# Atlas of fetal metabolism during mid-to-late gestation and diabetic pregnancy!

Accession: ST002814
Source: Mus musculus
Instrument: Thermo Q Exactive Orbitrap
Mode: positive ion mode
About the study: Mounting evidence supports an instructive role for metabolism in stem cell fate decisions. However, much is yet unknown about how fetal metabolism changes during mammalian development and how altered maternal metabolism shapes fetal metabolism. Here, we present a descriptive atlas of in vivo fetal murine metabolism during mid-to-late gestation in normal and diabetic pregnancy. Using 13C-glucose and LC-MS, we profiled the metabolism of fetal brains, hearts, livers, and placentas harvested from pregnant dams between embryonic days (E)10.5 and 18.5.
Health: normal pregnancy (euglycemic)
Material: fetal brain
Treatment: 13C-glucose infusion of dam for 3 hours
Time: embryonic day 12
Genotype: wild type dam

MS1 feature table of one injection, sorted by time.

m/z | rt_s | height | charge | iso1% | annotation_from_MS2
214.143 | 119 | 8.1e5 | - | - |
256.174 | 119 | 7.7e5 | - | - |
289.157 | 119 | 7.4e5 | - | - |
226.143 | 119 | 6.3e5 | - | - |
229.154 | 119 | 5.1e5 | - | - |
167.106 | 119 | 3.6e5 | - | - |
230.139 | 119 | 3.4e5 | - | - |
185.117 | 119 | 3.3e5 | - | - |
247.166 | 122 | 1.4e6 | - | - |
187.143 | 122 | 7.7e5 | - | - |
144.101 | 122 | 5.3e5 | - | - |
218.138 | 122 | 5.0e5 | - | - |
304.260 | 125 | 9.2e5 | 1 | 23 |
342.310 | 125 | 3.2e5 | - | - |
302.244 | 125 | 3.0e5 | - | - |
171.112 | 128 | 1.8e6 | - | - |
170.117 | 131 | 1.3e7 | 1 | 9 | C9H16NO2+
469.398 | 131 | 9.8e5 | 1 | 24 |
146.117 | 131 | 5.0e5 | - | - | C7H16NO2+
462.296 | 131 | 4.8e5 | 1 | 20 |
190.107 | 131 | 3.1e5 | - | - | C8H16NO4+
151.096 | 131 | 3.0e5 | - | - |
313.320 | 131 | 2.9e5 | - | - |
188.128 | 134 | 1.9e7 | 1 | 10 | C9H18NO3+
198.052 | 134 | 4.2e6 | 1 | 5 |
181.025 | 134 | 2.4e6 | 1 | 5 |
210.109 | 134 | 1.0e6 | 1 | 10 |
222.052 | 134 | 3.4e5 | - | - |
208.154 | 137 | 1.7e6 | 1 | 10 | C9H22NO4+
385.341 | 140 | 3.6e5 | 1 | 29 |
144.065 | 140 | 3.3e5 | - | - |
298.096 | 143 | 2.4e6 | 1 | 14 |
214.154 | 143 | 9.6e5 | - | - |
246.169 | 150 | 7.6e5 | - | - |
202.179 | 152 | 7.1e5 | - | - |
144.982 | 152 | 5.9e5 | - | - |
123.055 | 155 | 5.7e6 | 1 | 6 | C6H6N2O [M+H]+
153.065 | 162 | 8.5e5 | 1 | 9 |
176.128 | 162 | 4.6e5 | 1 | 9 |
291.190 | 162 | 4.5e5 | 1 | 14 |
156.101 | 168 | 9.1e5 | 1 | 9 | C8H14NO2+
232.154 | 174 | 6.4e6 | 1 | 19 | C11H22NO4+
174.112 | 174 | 1.4e6 | 1 | 9 |
168.065 | 177 | 5.0e5 | 1 | 10 |
242.099 | 196 | 1.1e6 | 1 | 9 |
220.117 | 200 | 1.2e7 | 1 | 10 | pantothenic acid, C9H17NO5 [M+H]+
234.076 | 200 | 6.3e5 | - | - |
134.027 | 200 | 4.4e5 | 1 | 5 |
268.103 | 203 | 1.1e6 | 1 | 14 | C10H14N5O4+
258.107 | 212 | 2.6e5 | 1 | 10 |
136.061 | 222 | 3.1e6 | 1 | 7 |
218.138 | 222 | 1.5e6 | 1 | 22 |
132.065 | 222 | 9.6e5 | 1 | 8 | C5H10NO3+
114.066 | 231 | 4.8e6 | 1 | 4 |
166.086 | 238 | 2.7e7 | 1 | 10 | C9H12NO2+
120.081 | 238 | 3.1e6 | 1 | 8 |
158.117 | 238 | 2.2e6 | 1 | 8 | C8H16NO2+
114.055 | 238 | 3.0e5 | 1 | 10 |
226.081 | 241 | 4.2e5 | 1 | 10 |
377.172 | 241 | 3.7e5 | 1 | 19 |
166.072 | 244 | 4.4e5 | 1 | 9 |
137.080 | 254 | 6.0e5 | 1 | 5 |
302.124 | 254 | 3.8e5 | 1 | 16 |
88.076 | 257 | 3.8e5 | - | - |
137.045 | 261 | 5.9e6 | 1 | 8 |
240.108 | 261 | 3.4e5 | 1 | 13 |
171.112 | 264 | 1.4e6 | - | - | C8H15N2O2+
228.097 | 264 | 4.4e5 | 1 | 11 |
343.188 | 264 | 3.9e5 | 1 | 15 |
262.164 | 264 | 3.7e5 | 1 | 12 |
76.076 | 264 | 3.1e5 | - | - |
132.117 | 264 | 3.0e5 | 1 | 8 |
132.062 | 264 | 2.9e5 | - | - |
219.097 | 264 | 2.8e5 | 1 | 19 |
132.102 | 267 | 3.1e7 | 1 | 7 |
144.101 | 267 | 6.6e6 | 1 | 8 | C7H14NO2+
209.091 | 267 | 2.3e6 | 1 | 11 | Kynurenine, C10H12N2O3 [M+H]+
268.139 | 267 | 1.8e6 | 1 | 14 |
162.076 | 267 | 1.5e6 | 1 | 17 | Glutamic acid gamma methyl ester, C6H11NO4 [M+H]+
86.097 | 267 | 1.0e6 | - | - |
159.027 | 270 | 3.1e5 | 1 | 9 |
132.119 | 270 | 2.9e5 | 1 | 8 |
204.047 | 274 | 6.1e5 | 1 | 16 |
204.112 | 274 | 5.5e5 | 1 | 13 |
204.130 | 274 | 3.5e5 | 1 | 22 |
204.122 | 277 | 7.6e7 | 1 | 15 | C9H18NO4+
121.072 | 277 | 4.2e6 | 1 | 6 |
204.090 | 280 | 7.2e5 | 1 | 14 |
204.200 | 280 | 5.8e5 | 1 | 16 |
204.114 | 280 | 5.5e5 | 1 | 13 |
204.132 | 280 | 5.4e5 | 1 | 14 |
132.141 | 280 | 2.8e5 | - | - |
118.086 | 283 | 1.3e8 | 1 | 6 |
133.031 | 283 | 7.7e5 | - | - |
204.152 | 283 | 6.5e5 | 1 | 14 |
204.044 | 283 | 4.9e5 | - | - |
204.198 | 283 | 4.4e5 | - | - |
150.058 | 286 | 1.8e7 | 1 | 8 | Methionine, C5H11NO2S [M+H]+
118.051 | 286 | 1.5e6 | 1 | 5 |
118.072 | 286 | 9.6e5 | 1 | 6 |
